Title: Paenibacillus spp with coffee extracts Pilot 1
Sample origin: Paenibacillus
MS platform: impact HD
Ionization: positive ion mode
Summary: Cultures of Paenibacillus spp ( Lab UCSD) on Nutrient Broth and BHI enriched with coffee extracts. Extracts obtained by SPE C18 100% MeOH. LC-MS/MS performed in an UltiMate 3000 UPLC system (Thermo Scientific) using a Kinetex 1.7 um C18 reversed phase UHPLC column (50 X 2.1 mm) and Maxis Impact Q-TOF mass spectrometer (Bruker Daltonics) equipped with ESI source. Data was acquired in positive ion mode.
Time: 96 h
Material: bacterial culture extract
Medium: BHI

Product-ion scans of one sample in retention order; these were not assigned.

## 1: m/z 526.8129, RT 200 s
70.021; 114 / 86.056; 86 / 155.052; 61 / 169.106; 51 / 171.086; 56 / 183.124; 60 / 229.134; 1000 / 230.137; 124 / 240.140; 37 / 313.678; 70 / 314.179; 30 / 336.191; 35 / 342.190; 44 / 376.208; 47 / 393.214; 31 / 398.737; 37 / 410.243; 43 / 441.757; 79 / 442.257; 42 / 523.333; 49

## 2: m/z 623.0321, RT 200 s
269.920; 45 / 289.928; 89 / 290.912; 44 / 291.925; 38 / 329.946; 45 / 331.941; 127 / 333.939; 45 / 335.115; 80 / 349.953; 40 / 351.948; 104 / 353.945; 52 / 373.953; 45 / 391.963; 42 / 393.962; 225 / 395.958; 57 / 413.969; 179 / 415.965; 150 / 455.982; 237 / 457.976; 63 / 475.989; 218 / 477.984; 405 / 497.754; 54 / 540.003; 997 / 541.006; 105 / 558.014; 350 / 581.800; 59 / 582.302; 45 / 623.031; 1000

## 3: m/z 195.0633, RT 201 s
83.019; 57 / 109.003; 32 / 110.035; 246 / 123.009; 157 / 124.078; 42 / 132.925; 54 / 138.035; 1000 / 139.037; 58 / 150.940; 37 / 154.043; 46 / 167.046; 31 / 195.063; 219

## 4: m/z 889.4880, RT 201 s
155.053; 49 / 217.112; 108 / 229.134; 334 / 230.137; 41 / 235.124; 49 / 245.109; 113 / 263.122; 101 / 286.160; 135 / 337.211; 34 / 360.181; 83 / 383.220; 1000 / 384.223; 225 / 385.225; 32 / 399.194; 61 / 530.294; 54 / 627.350; 332 / 628.354; 132 / 790.417; 31 / 889.487; 176

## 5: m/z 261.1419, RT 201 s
86.056; 133 / 91.015; 43 / 98.937; 64 / 103.017; 116 / 105.033; 100 / 112.999; 161 / 114.006; 39 / 114.056; 38 / 120.046; 1000 / 121.050; 66 / 132.048; 49 / 170.077; 49 / 188.118; 366 / 233.145; 31

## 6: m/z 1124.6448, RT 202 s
342.170; 102 / 344.170; 105 / 454.224; 51 / 455.259; 123 / 456.265; 36 / 472.236; 91 / 472.286; 43 / 486.268; 36 / 555.327; 51 / 583.323; 433 / 584.326; 130 / 585.328; 43 / 653.404; 86 / 654.405; 41 / 682.394; 65 / 781.465; 511 / 782.469; 224 / 783.472; 55 / 926.505; 1000 / 927.507; 515 / 928.510; 152 / 929.515; 37 / 1124.644; 485

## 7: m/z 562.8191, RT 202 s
70.021; 240 / 72.037; 183 / 118.052; 195 / 120.047; 249 / 171.122; 889 / 195.088; 133 / 199.084; 692 / 199.120; 360 / 217.112; 258 / 227.082; 880 / 228.084; 118 / 229.097; 315 / 245.108; 367 / 247.111; 144 / 292.151; 200 / 326.158; 207 / 342.170; 567 / 343.173; 159 / 344.170; 1000 / 345.172; 215 / 358.202; 174 / 427.263; 275 / 455.259; 808 / 456.263; 261 / 472.287; 401 / 473.291; 127 / 486.267; 219 / 555.327; 247

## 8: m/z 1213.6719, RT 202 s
213.139; 35 / 217.112; 42 / 230.093; 119 / 245.109; 42 / 337.213; 212 / 365.208; 342 / 366.212; 63 / 376.214; 39 / 399.195; 37 / 440.244; 52 / 473.271; 38 / 577.300; 51 / 592.351; 40 / 594.323; 1000 / 595.328; 344 / 596.330; 79 / 609.339; 135 / 610.342; 62 / 620.346; 43 / 838.453; 292 / 839.453; 139 / 840.453; 41 / 984.561; 149 / 985.564; 90 / 986.572; 36 / 1001.515; 115 / 1002.518; 67 / 1213.668; 427

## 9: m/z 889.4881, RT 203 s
155.053; 51 / 217.112; 118 / 229.134; 348 / 230.138; 39 / 235.124; 49 / 245.110; 114 / 263.122; 99 / 286.161; 145 / 360.182; 80 / 383.220; 1000 / 384.223; 212 / 385.225; 32 / 399.194; 58 / 530.295; 52 / 627.351; 310 / 628.354; 124 / 889.487; 152

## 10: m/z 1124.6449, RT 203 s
342.170; 124 / 344.170; 131 / 454.222; 50 / 455.260; 138 / 456.262; 41 / 472.236; 90 / 472.286; 50 / 486.270; 45 / 555.328; 50 / 583.323; 428 / 584.326; 156 / 585.328; 44 / 653.401; 82 / 654.404; 44 / 682.395; 70 / 781.465; 474 / 782.467; 214 / 783.469; 62 / 827.435; 34 / 926.504; 1000 / 927.508; 512 / 928.509; 142 / 929.509; 38 / 1124.642; 414

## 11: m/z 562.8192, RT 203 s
70.021; 479 / 72.038; 243 / 118.052; 209 / 120.046; 358 / 129.070; 194 / 136.045; 246 / 171.122; 1000 / 172.124; 169 / 183.124; 184 / 199.084; 727 / 199.121; 405 / 217.112; 299 / 227.082; 850 / 229.098; 358 / 229.133; 168 / 245.108; 582 / 292.149; 225 / 326.158; 231 / 342.169; 598 / 344.170; 861 / 345.173; 190 / 358.201; 224 / 427.265; 224 / 455.260; 796 / 456.265; 283 / 472.287; 390 / 486.267; 274 / 555.329; 235

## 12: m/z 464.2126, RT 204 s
70.021; 38 / 86.056; 110 / 110.036; 47 / 116.036; 30 / 120.046; 64 / 129.070; 71 / 136.044; 138 / 183.124; 30 / 333.142; 48 / 358.130; 173 / 359.137; 42 / 407.667; 1000 / 408.168; 501 / 408.673; 103 / 441.213; 30 / 464.212; 286

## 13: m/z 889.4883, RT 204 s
155.053; 51 / 217.112; 116 / 229.134; 347 / 230.138; 39 / 235.124; 53 / 245.110; 113 / 263.122; 109 / 286.161; 149 / 360.181; 79 / 383.220; 1000 / 384.223; 212 / 399.194; 63 / 530.294; 55 / 627.350; 297 / 628.354; 119 / 889.487; 139

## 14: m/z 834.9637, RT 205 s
120.046; 78 / 136.044; 540 / 169.106; 216 / 181.071; 378 / 197.105; 198 / 229.134; 1000 / 230.093; 77 / 230.136; 123 / 244.110; 126 / 258.090; 137 / 264.117; 85 / 275.086; 175 / 292.114; 940 / 293.118; 213 / 310.199; 112 / 341.170; 92 / 404.135; 80 / 421.164; 729 / 422.168; 171 / 617.293; 123 / 624.876; 268 / 625.379; 246 / 625.878; 81 / 686.398; 97 / 689.401; 78 / 730.378; 176 / 731.385; 94 / 834.961; 436

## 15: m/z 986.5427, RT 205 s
155.052; 45 / 183.123; 51 / 211.121; 48 / 217.112; 104 / 235.125; 43 / 245.109; 106 / 252.116; 44 / 263.123; 63 / 337.212; 285 / 338.216; 69 / 341.171; 40 / 360.182; 82 / 365.209; 570 / 366.211; 125 / 383.221; 83 / 399.196; 59 / 480.276; 1000 / 481.280; 306 / 482.284; 63 / 609.339; 108 / 610.347; 46 / 627.348; 86 / 724.405; 285 / 725.407; 145 / 726.414; 35 / 871.476; 97 / 872.477; 62 / 986.542; 415

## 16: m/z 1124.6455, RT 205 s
211.122; 68 / 229.136; 75 / 244.110; 218 / 310.197; 70 / 342.168; 154 / 343.175; 72 / 344.168; 135 / 365.208; 94 / 428.205; 127 / 440.243; 122 / 454.219; 75 / 455.260; 175 / 472.234; 91 / 473.269; 77 / 572.342; 84 / 583.324; 561 / 584.322; 165 / 594.322; 145 / 653.403; 147 / 685.428; 77 / 781.468; 549 / 782.467; 263 / 783.471; 103 / 896.524; 86 / 926.504; 1000 / 927.507; 534 / 928.510; 204 / 1124.655; 495

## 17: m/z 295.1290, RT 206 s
84.999; 40 / 91.015; 48 / 103.017; 104 / 112.999; 132 / 120.046; 1000 / 121.050; 68 / 130.032; 162 / 131.040; 46 / 148.046; 32 / 205.077; 40 / 222.106; 161

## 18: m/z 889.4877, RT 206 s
155.053; 38 / 217.111; 108 / 229.134; 297 / 230.137; 36 / 235.124; 50 / 244.109; 42 / 245.109; 145 / 263.121; 90 / 270.129; 31 / 286.161; 156 / 360.180; 61 / 365.205; 31 / 383.220; 1000 / 384.222; 207 / 385.226; 38 / 399.195; 53 / 530.293; 49 / 627.349; 309 / 628.352; 124 / 629.357; 30 / 790.416; 31 / 889.488; 138

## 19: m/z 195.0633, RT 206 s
70.021; 30 / 83.020; 89 / 98.022; 57 / 109.005; 41 / 110.035; 274 / 123.009; 158 / 132.926; 74 / 138.035; 1000 / 139.037; 63 / 150.938; 62 / 154.045; 35 / 195.064; 221

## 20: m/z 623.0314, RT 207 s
125.958; 37 / 269.921; 47 / 287.932; 51 / 289.928; 70 / 290.911; 36 / 291.924; 36 / 311.935; 34 / 329.946; 49 / 331.942; 126 / 351.950; 91 / 353.944; 48 / 373.956; 41 / 393.962; 247 / 395.959; 39 / 413.969; 163 / 415.964; 138 / 455.981; 207 / 457.978; 73 / 475.989; 244 / 477.985; 395 / 478.980; 35 / 540.003; 1000 / 541.007; 92 / 558.016; 329 / 559.018; 35 / 623.032; 963

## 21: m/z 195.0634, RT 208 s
70.021; 42 / 72.894; 31 / 83.019; 89 / 98.022; 51 / 109.004; 33 / 110.035; 321 / 123.009; 211 / 132.925; 58 / 138.035; 1000 / 139.037; 38 / 150.939; 71 / 154.046; 78 / 195.063; 299

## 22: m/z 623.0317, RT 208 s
269.920; 47 / 274.916; 34 / 287.933; 37 / 289.927; 73 / 290.911; 48 / 291.924; 42 / 311.936; 36 / 329.946; 45 / 331.942; 116 / 333.939; 45 / 351.948; 83 / 353.943; 43 / 373.955; 50 / 393.963; 222 / 395.958; 40 / 413.969; 157 / 415.964; 150 / 455.981; 199 / 457.977; 76 / 475.988; 230 / 477.985; 383 / 540.003; 1000 / 541.006; 107 / 558.014; 332 / 623.031; 919

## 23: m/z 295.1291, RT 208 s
70.021; 67 / 84.041; 45 / 86.057; 44 / 91.015; 41 / 98.938; 80 / 103.016; 98 / 105.034; 34 / 110.035; 103 / 112.052; 47 / 112.999; 159 / 115.051; 31 / 116.950; 47 / 120.046; 1000 / 121.050; 94 / 125.039; 30 / 129.070; 36 / 130.032; 119 / 131.039; 61 / 154.034; 47 / 157.079; 35 / 183.123; 35 / 205.077; 48 / 222.107; 101 / 253.149; 42 / 267.131; 34

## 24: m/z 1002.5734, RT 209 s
136.044; 52 / 155.053; 39 / 185.139; 34 / 213.138; 69 / 217.112; 88 / 229.134; 275 / 230.138; 39 / 245.109; 94 / 261.105; 40 / 286.161; 118 / 376.213; 69 / 380.187; 34 / 383.220; 1000 / 384.222; 229 / 385.225; 32 / 388.178; 35 / 399.194; 60 / 408.184; 61 / 473.270; 49 / 530.294; 55 / 592.350; 45 / 620.344; 75 / 627.350; 430 / 628.352; 183 / 629.355; 37 / 790.417; 152 / 791.420; 80 / 1002.572; 268

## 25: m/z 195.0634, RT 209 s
83.019; 72 / 98.022; 42 / 110.035; 294 / 123.009; 144 / 124.078; 41 / 132.926; 62 / 138.034; 1000 / 139.037; 38 / 154.045; 72 / 195.063; 289

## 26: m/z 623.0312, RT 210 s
269.920; 38 / 287.931; 45 / 289.927; 72 / 290.913; 50 / 291.923; 43 / 329.947; 44 / 331.942; 144 / 333.938; 44 / 351.949; 90 / 353.945; 57 / 373.955; 47 / 393.962; 223 / 395.959; 41 / 413.969; 134 / 415.964; 151 / 455.983; 193 / 457.978; 64 / 475.988; 236 / 477.985; 400 / 540.003; 1000 / 541.006; 91 / 558.014; 326 / 559.017; 44 / 623.032; 980

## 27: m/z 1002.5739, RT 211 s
136.044; 58 / 155.053; 42 / 213.138; 78 / 217.112; 88 / 229.134; 279 / 230.094; 45 / 230.139; 38 / 245.109; 85 / 261.105; 44 / 286.161; 114 / 365.209; 36 / 376.214; 77 / 380.186; 35 / 383.220; 1000 / 384.223; 202 / 385.225; 34 / 388.179; 38 / 399.193; 76 / 408.183; 58 / 473.270; 51 / 530.293; 58 / 592.348; 33 / 620.344; 61 / 627.350; 380 / 628.353; 150 / 790.417; 150 / 791.420; 71 / 1002.573; 219

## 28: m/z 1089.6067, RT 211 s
201.101; 88 / 217.111; 45 / 229.134; 190 / 245.108; 50 / 286.161; 82 / 300.178; 212 / 383.220; 1000 / 384.223; 235 / 399.195; 59 / 408.184; 51 / 463.249; 97 / 530.295; 41 / 560.307; 71 / 627.351; 549 / 628.354; 218 / 629.356; 47 / 707.378; 129 / 708.383; 62 / 790.419; 141 / 791.419; 76 / 1089.605; 316

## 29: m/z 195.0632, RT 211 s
83.019; 90 / 98.021; 33 / 109.003; 60 / 110.035; 303 / 123.009; 148 / 132.926; 70 / 138.035; 1000 / 139.038; 56 / 150.939; 54 / 154.043; 51 / 195.065; 272

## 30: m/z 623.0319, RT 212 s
125.958; 45 / 245.919; 38 / 269.920; 53 / 287.932; 54 / 289.927; 68 / 290.912; 54 / 291.923; 37 / 292.908; 36 / 311.935; 36 / 329.947; 43 / 331.940; 132 / 333.939; 49 / 351.948; 91 / 353.944; 51 / 373.954; 49 / 393.962; 244 / 395.958; 52 / 413.969; 162 / 415.965; 128 / 455.982; 192 / 457.977; 60 / 475.989; 239 / 477.984; 395 / 478.984; 40 / 540.003; 1000 / 541.005; 102 / 558.014; 353 / 623.031; 900

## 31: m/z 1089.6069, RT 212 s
136.044; 34 / 155.053; 34 / 173.102; 30 / 201.099; 94 / 217.111; 50 / 229.134; 243 / 230.137; 38 / 245.107; 75 / 261.105; 30 / 286.161; 96 / 300.177; 206 / 301.181; 36 / 383.219; 1000 / 384.222; 195 / 385.224; 31 / 399.194; 75 / 408.185; 49 / 463.248; 84 / 530.294; 53 / 560.307; 76 / 627.350; 495 / 628.353; 174 / 629.355; 33 / 707.377; 119 / 708.383; 40 / 790.417; 138 / 791.421; 59 / 1089.606; 250

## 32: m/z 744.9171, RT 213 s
70.021; 119 / 86.056; 53 / 129.069; 53 / 155.053; 51 / 169.107; 559 / 170.111; 59 / 183.123; 51 / 197.105; 162 / 211.122; 50 / 229.134; 1000 / 230.137; 100 / 244.110; 61 / 310.200; 62 / 338.122; 330 / 339.124; 69 / 367.223; 46 / 409.200; 334 / 410.204; 83 / 437.197; 542 / 438.201; 157 / 530.294; 52 / 550.283; 139 / 551.287; 44 / 607.305; 102 / 624.878; 50 / 625.377; 80 / 686.400; 87 / 687.402; 60

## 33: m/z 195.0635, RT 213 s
70.021; 36 / 83.019; 67 / 98.021; 50 / 109.003; 36 / 110.035; 262 / 123.009; 154 / 132.926; 35 / 138.035; 1000 / 139.038; 46 / 150.939; 31 / 154.044; 65 / 195.063; 232

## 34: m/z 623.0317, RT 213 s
125.958; 37 / 269.920; 44 / 274.916; 38 / 287.933; 48 / 289.928; 75 / 290.912; 42 / 291.924; 41 / 311.935; 40 / 329.946; 56 / 331.941; 138 / 333.937; 38 / 351.948; 96 / 353.944; 59 / 373.955; 48 / 391.965; 45 / 393.961; 230 / 395.959; 42 / 413.970; 146 / 415.964; 135 / 455.981; 203 / 457.977; 62 / 475.988; 242 / 477.984; 373 / 478.985; 37 / 540.003; 1000 / 541.006; 112 / 558.015; 331 / 623.031; 922

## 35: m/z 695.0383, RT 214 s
70.021; 116 / 86.056; 93 / 120.046; 74 / 173.101; 157 / 183.123; 73 / 195.088; 72 / 200.116; 463 / 217.112; 78 / 226.099; 158 / 228.113; 145 / 229.133; 79 / 245.094; 1000 / 246.099; 117 / 263.122; 120 / 340.149; 105 / 342.170; 210 / 360.183; 203 / 427.264; 78 / 428.209; 85 / 455.260; 143 / 472.284; 85 / 486.264; 70 / 583.322; 396 / 584.325; 119 / 620.334; 86 / 628.331; 74 / 638.351; 162 / 691.884; 86

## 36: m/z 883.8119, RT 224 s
70.022; 172 / 115.050; 135 / 173.102; 368 / 198.101; 127 / 199.084; 301 / 226.098; 514 / 227.080; 427 / 229.097; 189 / 229.134; 279 / 230.093; 356 / 245.096; 438 / 296.184; 128 / 340.149; 743 / 342.168; 137 / 344.169; 1000 / 345.176; 233 / 392.169; 165 / 425.242; 327 / 453.242; 548 / 454.246; 140 / 455.256; 273 / 583.321; 480 / 584.329; 159 / 638.359; 133 / 653.362; 360 / 816.770; 181 / 817.104; 237 / 817.436; 206

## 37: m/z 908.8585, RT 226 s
120.047; 84 / 169.107; 80 / 197.103; 79 / 199.085; 167 / 226.096; 128 / 227.082; 327 / 229.132; 137 / 230.091; 123 / 244.109; 189 / 245.092; 303 / 296.181; 85 / 326.158; 81 / 340.151; 165 / 342.168; 101 / 344.169; 1000 / 345.173; 171 / 425.243; 117 / 453.241; 250 / 455.260; 172 / 472.287; 79 / 555.329; 85 / 583.321; 404 / 584.324; 235 / 635.350; 141 / 638.349; 170 / 653.361; 106 / 766.448; 210 / 767.455; 75

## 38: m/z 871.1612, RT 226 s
86.055; 140 / 173.101; 171 / 197.105; 245 / 199.083; 140 / 211.122; 209 / 226.097; 231 / 227.082; 377 / 229.136; 180 / 230.094; 273 / 245.095; 495 / 296.183; 266 / 340.149; 439 / 342.168; 161 / 344.169; 1000 / 345.173; 225 / 453.242; 343 / 454.235; 142 / 455.259; 232 / 583.321; 585 / 584.323; 188 / 592.324; 149 / 635.354; 142 / 636.337; 156 / 638.353; 349 / 639.352; 134 / 653.364; 692 / 654.363; 224 / 834.477; 182

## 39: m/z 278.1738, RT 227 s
84.040; 46 / 91.015; 438 / 103.017; 55 / 105.033; 487 / 115.019; 121 / 117.035; 619 / 129.037; 211 / 141.039; 96 / 153.040; 53 / 155.056; 370 / 178.052; 319 / 179.059; 373 / 190.053; 70 / 191.061; 1000 / 192.067; 246 / 193.076; 149 / 203.062; 316 / 204.069; 335 / 205.078; 582 / 206.081; 74 / 207.093; 44 / 217.079; 129 / 218.087; 682 / 219.091; 87 / 231.097; 58 / 233.112; 757 / 234.116; 95 / 278.174; 333

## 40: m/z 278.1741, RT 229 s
84.040; 69 / 91.015; 461 / 103.017; 58 / 105.033; 562 / 115.019; 126 / 117.035; 647 / 118.039; 43 / 129.037; 233 / 141.039; 98 / 153.041; 48 / 155.056; 374 / 178.051; 325 / 179.059; 366 / 190.052; 71 / 191.061; 1000 / 192.067; 251 / 193.076; 145 / 203.062; 376 / 204.070; 345 / 205.078; 524 / 206.082; 63 / 217.079; 133 / 218.087; 660 / 219.091; 88 / 231.097; 47 / 233.112; 577 / 234.116; 83 / 278.173; 241

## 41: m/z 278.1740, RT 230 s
84.040; 82 / 91.015; 487 / 103.017; 56 / 105.033; 553 / 115.019; 135 / 117.035; 617 / 118.039; 47 / 129.037; 212 / 141.039; 103 / 153.040; 50 / 155.056; 362 / 178.051; 299 / 179.059; 391 / 190.053; 77 / 191.061; 1000 / 192.066; 244 / 193.076; 147 / 203.062; 325 / 204.070; 311 / 205.078; 533 / 206.082; 66 / 207.093; 44 / 217.079; 126 / 218.087; 670 / 219.091; 100 / 233.112; 618 / 234.115; 70 / 278.173; 246

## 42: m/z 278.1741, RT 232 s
84.040; 62 / 91.015; 507 / 103.017; 51 / 105.033; 521 / 115.019; 135 / 117.035; 616 / 118.039; 48 / 129.037; 231 / 141.039; 95 / 153.042; 45 / 155.056; 356 / 156.060; 48 / 178.052; 306 / 179.060; 354 / 190.054; 71 / 191.061; 1000 / 192.067; 250 / 193.076; 155 / 203.062; 359 / 204.070; 339 / 205.078; 506 / 206.082; 57 / 217.079; 117 / 218.087; 670 / 219.091; 83 / 233.112; 599 / 234.116; 76 / 278.174; 228

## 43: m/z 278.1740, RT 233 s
84.040; 63 / 91.015; 454 / 103.017; 50 / 105.033; 523 / 115.019; 138 / 117.035; 704 / 129.037; 248 / 141.039; 103 / 153.040; 44 / 155.056; 367 / 156.060; 46 / 178.052; 269 / 179.059; 365 / 190.054; 89 / 191.061; 1000 / 192.067; 245 / 193.076; 145 / 203.063; 355 / 204.070; 343 / 205.078; 529 / 206.081; 71 / 217.079; 105 / 218.087; 646 / 219.090; 98 / 231.096; 46 / 233.112; 591 / 234.115; 71 / 278.174; 238

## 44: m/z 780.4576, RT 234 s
70.021; 117 / 110.035; 111 / 120.046; 134 / 129.069; 87 / 136.043; 166 / 169.107; 97 / 217.111; 295 / 227.080; 75 / 229.134; 1000 / 230.092; 106 / 230.134; 220 / 235.122; 188 / 244.109; 74 / 245.101; 355 / 246.105; 77 / 263.120; 259 / 296.183; 103 / 341.167; 76 / 344.164; 115 / 360.184; 132 / 383.223; 113 / 428.205; 80 / 527.323; 133 / 583.316; 105 / 615.354; 145 / 649.383; 144 / 649.892; 149 / 683.364; 76

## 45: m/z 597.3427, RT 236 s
70.020; 177 / 86.056; 188 / 110.036; 121 / 112.051; 83 / 116.037; 156 / 120.048; 163 / 129.070; 171 / 132.047; 98 / 136.044; 195 / 155.054; 72 / 158.057; 137 / 159.062; 136 / 171.065; 185 / 183.122; 96 / 195.063; 75 / 211.123; 164 / 227.133; 175 / 229.134; 1000 / 230.138; 157 / 245.106; 68 / 251.132; 68 / 255.130; 78 / 258.142; 96 / 312.158; 197 / 483.260; 67 / 531.809; 125 / 532.306; 87 / 597.343; 116

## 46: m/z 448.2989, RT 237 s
110.035; 116 / 120.046; 57 / 129.068; 100 / 136.046; 71 / 145.070; 70 / 147.087; 64 / 157.073; 83 / 159.089; 136 / 161.104; 69 / 173.069; 101 / 173.106; 119 / 175.086; 104 / 175.124; 62 / 187.126; 60 / 189.142; 67 / 201.103; 81 / 213.140; 84 / 215.158; 62 / 227.127; 71 / 229.142; 65 / 319.229; 82 / 320.233; 58 / 337.239; 365 / 338.247; 83 / 355.252; 1000 / 356.256; 262 / 373.260; 96 / 430.282; 94

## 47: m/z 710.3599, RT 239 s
86.056; 67 / 102.018; 42 / 110.037; 43 / 115.052; 49 / 120.046; 33 / 129.069; 57 / 183.124; 40 / 211.120; 43 / 213.047; 42 / 214.033; 50 / 215.118; 41 / 225.045; 49 / 229.135; 77 / 245.115; 41 / 253.073; 31 / 273.116; 46 / 281.116; 1000 / 282.118; 229 / 283.113; 95 / 285.121; 37 / 309.113; 440 / 310.118; 99 / 311.116; 55 / 438.162; 224 / 439.165; 47 / 701.847; 65 / 702.342; 35 / 710.358; 325

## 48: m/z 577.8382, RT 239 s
70.021; 166 / 86.055; 63 / 120.045; 124 / 132.049; 82 / 136.046; 58 / 155.051; 58 / 169.070; 45 / 169.106; 51 / 183.124; 94 / 188.119; 354 / 189.123; 96 / 211.123; 98 / 223.135; 65 / 229.134; 1000 / 230.137; 155 / 245.147; 367 / 251.134; 46 / 273.143; 133 / 274.141; 79 / 341.693; 65 / 376.224; 57 / 390.221; 75 / 393.218; 74 / 449.762; 65 / 463.759; 100 / 521.291; 66 / 522.267; 83 / 577.840; 142

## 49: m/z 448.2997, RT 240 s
95.047; 77 / 105.033; 70 / 107.048; 67 / 110.035; 72 / 123.046; 113 / 147.087; 59 / 159.089; 97 / 161.067; 134 / 161.104; 79 / 173.069; 111 / 173.107; 75 / 175.085; 189 / 199.123; 57 / 201.105; 63 / 211.126; 58 / 215.123; 73 / 215.157; 57 / 227.122; 90 / 229.139; 100 / 243.154; 57 / 271.188; 88 / 319.228; 78 / 320.229; 54 / 337.239; 329 / 338.244; 107 / 355.251; 1000 / 356.254; 275 / 430.289; 87

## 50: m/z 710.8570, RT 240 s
86.057; 76 / 110.037; 61 / 120.047; 59 / 129.071; 64 / 183.123; 37 / 197.104; 48 / 213.050; 47 / 214.031; 39 / 215.116; 52 / 225.047; 42 / 229.136; 73 / 253.075; 40 / 280.126; 32 / 281.116; 1000 / 282.119; 228 / 283.116; 33 / 309.113; 411 / 310.119; 109 / 430.289; 30 / 438.160; 187 / 439.162; 41 / 440.166; 33 / 492.280; 41 / 513.247; 34 / 522.275; 35 / 557.301; 39 / 628.271; 41 / 710.852; 240

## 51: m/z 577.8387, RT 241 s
70.021; 258 / 86.057; 106 / 110.036; 92 / 116.035; 73 / 120.045; 95 / 130.073; 61 / 132.048; 158 / 183.123; 87 / 188.119; 387 / 189.123; 79 / 211.124; 150 / 217.110; 96 / 223.133; 126 / 229.135; 1000 / 230.136; 127 / 245.144; 401 / 246.150; 70 / 251.130; 203 / 273.143; 299 / 274.146; 67 / 319.684; 85 / 344.129; 65 / 387.200; 91 / 393.216; 117 / 393.717; 64 / 407.219; 76 / 521.796; 70 / 577.836; 147
